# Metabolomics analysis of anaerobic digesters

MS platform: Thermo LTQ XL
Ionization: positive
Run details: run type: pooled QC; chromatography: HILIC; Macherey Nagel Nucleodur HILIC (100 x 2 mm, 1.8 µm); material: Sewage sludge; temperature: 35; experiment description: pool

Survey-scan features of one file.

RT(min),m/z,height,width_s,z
19.10,164.094,1.0e4,12,-
19.10,191.022,8.4e3,22,-
19.10,158.987,7.9e3,5,-
19.12,288.117,1.3e4,21,-
19.12,207.159,9.0e3,15,-
19.13,166.106,1.2e5,115,-
19.13,200.028,1.3e4,12,-
19.13,309.098,1.1e4,7,-
19.15,590.425,1.2e4,62,-
19.15,80.993,1.1e4,30,-
19.15,414.953,1.1e4,47,-
19.15,139.990,9.0e3,28,-
19.15,237.979,9.0e3,27,-
19.16,330.336,1.1e4,35,-
19.16,547.403,8.8e3,9,-
19.18,170.129,1.4e4,9,-
19.18,114.893,9.5e3,31,-
19.19,112.895,2.4e4,53,-
19.22,164.079,1.3e4,31,-
19.22,164.119,1.2e4,10,-
19.22,146.981,1.1e4,7,-
19.22,83.060,9.9e3,35,-
19.22,261.131,9.2e3,22,-
19.24,81.987,3.5e4,51,-
19.24,286.118,3.5e4,5,-
19.24,98.975,1.2e4,18,-
19.24,524.305,8.9e3,36,-
19.25,164.117,1.4e4,7,-
19.25,117.113,1.2e4,19,-
19.27,146.094,2.5e4,8,-
19.27,325.069,1.0e4,11,-
19.28,104.107,1.3e4,19,-
19.28,109.076,8.2e3,18,-
19.28,220.021,8.1e3,8,-
19.28,96.922,7.8e3,6,-
19.30,287.117,1.1e5,26,-
19.30,326.067,1.5e4,50,-
19.31,112.896,1.9e4,13,-
19.31,114.091,1.8e4,18,-
19.31,150.094,1.2e4,82,-
19.31,206.991,1.1e4,30,-
19.31,306.264,1.1e4,64,-
19.33,183.047,1.2e4,30,-
19.33,199.180,9.0e3,39,-
19.34,153.090,8.7e3,16,-
19.34,267.171,8.3e3,9,-
19.36,164.107,6.4e4,12,-
19.37,268.097,2.4e4,13,-
19.37,164.120,1.2e4,24,-
19.37,568.331,9.0e3,12,-
19.39,158.996,1.0e5,54,-
19.39,96.921,1.1e4,26,-
19.40,104.992,1.5e4,36,-
19.42,104.992,1.1e4,7,-
19.43,118.086,2.7e4,16,-
19.46,286.106,1.9e4,12,-
19.46,286.121,1.7e4,18,-
19.46,79.990,1.5e4,13,-
19.46,200.018,1.5e4,55,-
19.46,164.140,1.3e4,34,-
19.46,146.099,1.1e4,84,-
19.46,200.019,8.3e3,4,-
19.48,81.044,8.3e3,9,-
19.49,164.099,1.4e4,5,-
19.49,184.045,1.1e4,10,-
19.49,611.354,1.0e4,46,-
19.51,302.305,1.1e4,6,-
19.52,98.975,1.2e4,24,-
19.54,463.305,1.2e4,13,-
19.55,178.125,2.4e4,70,-
19.55,183.047,1.5e4,4,-
19.55,378.321,1.1e4,8,-
19.55,164.096,1.0e4,11,-
19.58,200.019,1.4e4,5,-
19.58,158.985,1.1e4,33,-
19.58,243.287,9.7e3,22,-
19.60,268.098,2.1e4,7,-
19.60,167.110,9.3e3,34,-
19.60,193.143,8.4e3,18,-
19.60,114.893,8.2e3,17,-
19.60,508.331,7.7e3,7,-
19.61,411.321,1.0e4,8,-
19.63,64.015,3.8e5,5,-
19.64,164.049,1.3e4,122,-
19.64,124.086,1.2e4,27,-
19.64,204.016,1.1e4,6,-
19.64,194.644,8.0e3,13,-
19.66,88.075,7.2e4,145,-
19.66,117.113,1.0e4,9,-
19.66,164.094,8.1e3,6,-
19.67,64.015,3.5e5,7,-
19.67,96.921,1.5e4,6,-
19.69,104.107,1.2e4,22,-
19.69,321.131,9.1e3,7,-
19.72,82.970,1.1e4,48,-
19.72,105.042,1.0e4,16,-
19.73,181.028,2.9e5,66,-
19.73,325.073,1.6e4,55,-
19.75,112.895,2.3e4,26,-
19.75,268.096,1.7e4,7,-
19.75,138.938,1.5e4,8,-
19.76,61.047,9.1e3,14,-
19.76,139.991,8.9e3,28,-
19.76,59.073,7.8e3,70,-
19.78,81.988,4.0e4,35,-
19.78,330.336,1.1e4,31,-
19.78,316.001,1.1e4,18,-
19.82,146.093,2.3e4,7,-
19.85,60.057,9.7e3,38,-
19.87,64.015,3.3e5,8,-
19.87,104.992,1.3e4,29,-
19.87,480.279,1.1e4,10,-
19.88,164.122,1.0e4,15,-
19.90,200.027,1.0e4,24,-
19.91,114.091,1.2e4,28,-
19.91,590.425,1.1e4,25,-
19.91,164.096,9.8e3,14,-
19.91,524.305,9.1e3,67,-
19.93,435.250,1.6e4,40,-
19.93,158.985,8.9e3,16,-
19.93,459.350,8.8e3,25,-
19.94,286.108,1.7e4,10,-
19.94,200.019,1.1e4,17,-
19.94,104.107,1.1e4,13,-
19.94,60.045,9.7e3,6,-
19.97,164.106,6.7e4,5,-
19.97,117.113,1.0e4,13,-
20.00,77.071,1.7e4,7,-
20.00,141.005,9.2e3,19,-
20.00,199.180,8.8e3,11,-
20.00,302.305,8.3e3,7,-
20.02,286.106,1.9e4,20,-
20.02,217.049,1.1e4,9,-
20.02,83.060,1.0e4,36,-
20.02,406.203,1.0e4,24,-
20.03,287.117,1.2e5,125,1
20.03,325.072,1.8e4,7,-
20.03,326.067,1.5e4,27,-
20.05,268.097,2.4e4,7,-
20.06,112.895,2.3e4,39,-
20.06,164.098,9.1e3,14,-
20.07,164.107,6.9e4,5,-
20.07,112.896,1.6e4,13,-
20.07,158.987,8.6e3,8,-
20.07,547.402,8.3e3,17,-
20.12,79.991,1.1e4,5,-
20.13,325.071,1.0e4,7,-
20.13,166.116,7.7e3,14,-
20.15,124.086,9.3e3,24,-
20.16,240.999,1.1e4,28,-
20.16,414.953,9.3e3,26,-
20.18,120.966,3.9e4,49,-
20.18,204.995,1.2e4,35,-
20.18,459.350,1.0e4,12,-
20.21,286.106,1.7e4,15,-
20.22,164.107,6.3e4,11,-
20.24,330.336,1.2e4,39,-
20.25,140.001,2.7e5,58,-
20.25,166.113,1.8e4,43,-
20.25,164.140,1.5e4,32,-
20.25,98.975,1.2e4,23,-
20.25,289.113,1.0e4,22,-
20.27,64.015,3.2e5,5,-
20.27,217.049,9.3e3,16,-
20.28,164.080,1.5e4,14,-
20.28,325.069,1.0e4,11,-
20.30,158.985,1.0e4,9,-
20.30,165.965,9.5e3,7,-
20.30,243.287,9.0e3,13,-
20.31,199.180,9.1e3,17,-
20.31,158.987,8.0e3,19,-
20.33,241.528,8.0e3,8,-
20.34,200.027,8.4e3,11,-
20.36,164.115,3.2e4,10,-
20.36,164.123,8.9e3,16,-
20.37,166.106,1.4e5,74,-
20.37,164.106,6.5e4,8,-
20.37,302.305,1.4e4,15,-
20.37,98.975,9.0e3,5,-
20.37,114.892,8.7e3,20,-
20.39,64.015,3.6e5,4,-
20.39,165.109,2.2e5,5,-
20.39,124.095,2.3e4,108,-
20.39,77.071,2.2e4,25,-
20.39,590.425,1.3e4,22,-
20.39,104.992,1.2e4,20,-
20.39,267.172,9.9e3,4,-
20.39,251.185,8.9e3,13,-
20.39,60.044,8.9e3,12,-
20.42,59.060,3.0e4,21,-
20.42,104.107,8.7e3,57,-
20.43,136.940,7.1e4,90,-
20.46,268.103,1.6e4,43,-
20.48,241.049,1.2e4,31,-
20.48,151.096,1.2e4,47,-
20.48,195.122,1.1e4,18,-
20.48,56.049,8.4e3,14,-
20.48,164.096,7.9e3,6,-
20.49,146.093,1.9e4,13,-
20.49,288.118,1.3e4,21,-
20.51,164.121,9.8e3,9,-
20.52,406.202,1.0e4,49,-
20.52,158.984,8.8e3,9,-
20.54,286.121,1.7e4,49,-
20.54,105.042,1.3e4,42,-
20.54,288.117,1.0e4,25,-
20.55,82.970,1.2e4,51,-
20.55,503.376,1.0e4,32,-
20.55,277.104,8.0e3,21,-
20.57,306.264,1.1e4,11,-
20.58,178.125,2.7e4,46,-
20.58,104.992,1.3e4,9,-
20.58,242.087,1.2e4,36,-
20.60,165.109,2.5e5,15,-
20.60,183.047,1.5e4,5,-
20.61,64.015,3.3e5,7,-
20.61,81.988,3.3e4,22,-
20.63,289.113,8.9e3,6,-
20.63,155.154,8.1e3,111,-
20.64,164.102,1.8e4,14,-
20.64,150.094,1.4e4,102,-
20.66,411.321,8.3e3,6,-
20.67,286.106,1.2e4,18,-
20.69,64.015,3.1e5,6,-
20.69,278.955,8.4e3,17,-
20.70,344.167,2.0e4,31,-
20.72,458.349,1.5e4,7,-
20.73,325.073,1.5e4,39,-
20.78,164.119,1.3e4,11,-
20.78,167.110,1.1e4,45,-
20.78,243.287,8.2e3,18,-
20.79,64.015,3.2e5,18,-
20.79,165.109,2.6e5,4,-
20.79,112.896,2.0e4,16,-
20.81,268.097,2.3e4,12,-
20.81,326.068,1.2e4,34,-
20.81,356.352,1.1e4,13,-
20.81,411.322,7.9e3,21,-
20.84,158.985,9.3e3,18,-
20.85,96.921,1.1e4,14,-
20.87,164.107,7.0e4,19,-
20.87,117.113,1.7e4,18,-
20.87,286.120,1.5e4,45,-
20.87,105.042,1.0e4,18,-
20.88,114.091,1.5e4,34,-
20.88,286.122,1.2e4,10,-
20.90,146.099,1.3e4,6,-
20.90,286.108,1.2e4,4,-
20.90,183.047,8.0e3,17,-
20.93,181.028,2.3e5,76,-
20.93,164.096,1.3e4,8,-
20.93,60.057,1.0e4,33,-
20.93,138.938,8.9e3,25,-
20.94,146.094,1.9e4,14,-
20.94,267.172,9.3e3,37,-
20.96,98.975,1.2e4,15,-
20.96,449.216,8.3e3,15,-
20.99,204.141,1.5e4,13,-
21.00,165.109,2.5e5,4,-
21.02,164.106,5.6e4,6,-
21.02,59.062,8.3e3,10,-
21.02,199.180,8.3e3,12,-
21.05,164.121,1.0e4,14,-
21.05,611.354,8.8e3,17,-
21.06,378.321,8.8e3,7,-
21.06,164.127,8.2e3,9,-
21.08,165.109,3.0e5,10,-
21.08,268.097,1.4e4,23,-
21.09,112.895,2.7e4,32,-
21.11,120.966,1.9e4,5,-
21.11,241.049,1.0e4,14,-
21.14,435.250,1.3e4,85,-
21.14,358.367,1.1e4,38,-
21.14,141.005,8.4e3,14,-
21.15,144.982,2.7e4,51,-
21.17,164.123,9.1e3,7,-
21.18,165.107,1.7e4,14,-
21.18,325.072,1.3e4,30,-
21.18,138.938,9.9e3,5,-
21.18,183.047,9.7e3,4,-
21.18,240.999,8.3e3,16,-
21.20,118.086,5.7e4,53,-
21.20,286.106,1.5e4,42,-
21.20,96.921,1.0e4,13,-
21.21,146.093,1.9e4,9,-
21.21,241.049,1.1e4,34,-
21.23,140.001,1.6e5,54,-
21.23,411.322,9.3e3,18,-
21.24,165.109,3.1e5,12,-
21.24,503.376,9.5e3,19,-
21.24,378.322,8.4e3,7,-
21.27,59.061,1.9e4,4,-
21.27,243.287,9.2e3,14,-
21.29,124.086,1.0e4,50,-
21.32,286.107,1.6e4,32,-
21.32,105.042,9.9e3,27,-
21.33,590.425,1.1e4,25,-
21.35,164.106,8.1e4,8,-
21.35,222.004,1.0e4,20,-
21.35,356.352,8.2e3,14,-
21.36,166.116,9.4e3,33,-
21.36,104.992,9.3e3,11,-
21.36,199.180,8.3e3,11,-
21.38,64.015,3.2e5,4,-
21.38,455.347,1.2e4,11,-
21.38,82.970,9.7e3,79,-
21.42,64.015,2.8e5,8,-
21.42,438.380,8.7e3,12,-
21.44,268.103,1.7e4,42,-
21.44,325.072,1.2e4,11,-
21.48,164.049,1.8e4,234,-
21.48,164.094,9.4e3,12,-
21.48,378.321,9.2e3,21,-
21.50,166.106,1.7e5,196,-
21.50,146.094,1.8e4,14,-
21.51,165.109,3.3e5,14,-
21.51,64.015,2.7e5,4,-
21.51,178.125,2.4e4,68,-
21.51,326.067,1.4e4,43,-
21.51,114.892,1.1e4,56,-
21.51,104.107,1.0e4,63,-
21.51,164.079,1.0e4,9,-
21.54,138.938,9.4e3,36,-
21.56,170.128,2.7e4,27,-
21.56,112.895,2.2e4,32,-
21.56,260.044,8.2e3,4,-
21.56,151.096,7.7e3,8,-
21.57,325.072,1.3e4,23,-
21.57,104.992,9.8e3,32,-
21.59,287.116,9.9e4,15,1
21.59,118.086,4.7e4,18,-
21.59,81.987,3.2e4,11,-
21.59,286.119,2.5e4,6,-
21.59,81.044,1.0e4,12,-
21.59,183.047,9.3e3,7,-
21.60,164.140,1.2e4,9,-
21.63,164.118,1.7e4,10,-
21.69,165.109,2.8e5,5,-
21.69,268.097,2.2e4,9,-
21.69,256.964,1.2e4,44,-
21.69,302.305,1.2e4,73,-
21.69,98.975,8.3e3,9,-
21.71,268.103,1.2e4,18,-
21.71,105.042,1.1e4,48,-
21.72,164.106,7.3e4,8,-
21.72,124.095,1.0e4,14,-
21.74,207.159,8.9e3,12,-
21.74,79.990,7.9e3,5,-
21.74,193.143,7.8e3,5,-
21.75,165.109,2.9e5,4,-
21.75,66.149,8.2e3,82,-
21.75,263.178,7.8e3,8,-
21.77,80.993,9.1e3,13,-
21.78,64.015,2.6e5,10,-
21.78,88.075,6.1e4,112,-
21.78,164.080,1.5e4,13,-
21.80,326.068,1.5e4,13,-
21.80,146.094,1.0e4,5,-
21.81,165.109,2.8e5,6,-
21.81,288.117,1.1e4,30,-
21.83,199.180,1.2e4,21,-
21.84,112.896,2.0e4,7,-
21.84,406.202,1.3e4,29,-
21.86,166.116,7.9e3,20,-
21.87,325.073,1.5e4,14,-
21.87,155.087,8.0e3,26,-
21.87,81.044,7.9e3,9,-
21.89,306.263,1.2e4,32,-
21.90,165.109,2.9e5,8,-
21.90,274.273,2.1e4,9,-
21.90,224.128,1.1e4,33,-
21.90,262.201,9.7e3,5,-
21.90,267.171,8.9e3,16,-
21.93,117.113,4.0e4,37,-
21.93,204.995,8.3e3,15,-
21.95,590.425,1.1e4,62,-
21.98,164.106,7.4e4,11,-
21.98,207.159,7.9e3,7,-
22.04,268.097,1.5e4,31,-
22.04,391.284,1.3e4,28,-
22.05,64.015,2.7e5,8,-
22.05,287.116,1.1e5,59,-
22.05,114.091,1.5e4,31,-
22.05,326.067,1.4e4,24,-
22.05,95.060,9.4e3,24,-
22.05,316.985,9.2e3,24,-
22.05,98.975,8.6e3,19,-
22.07,268.103,1.5e4,12,-
22.07,146.099,1.2e4,23,-
22.08,104.107,9.7e3,16,-
22.08,56.049,7.9e3,18,-
22.11,166.112,1.3e4,10,-
22.13,60.057,9.9e3,9,-
22.14,194.117,7.8e3,72,-
22.16,112.896,1.5e4,9,-
22.16,201.026,1.3e4,22,-
22.16,438.378,8.3e3,40,-
22.17,123.091,3.9e5,10,-
22.17,60.063,2.2e4,25,-
22.17,167.110,9.4e3,61,-
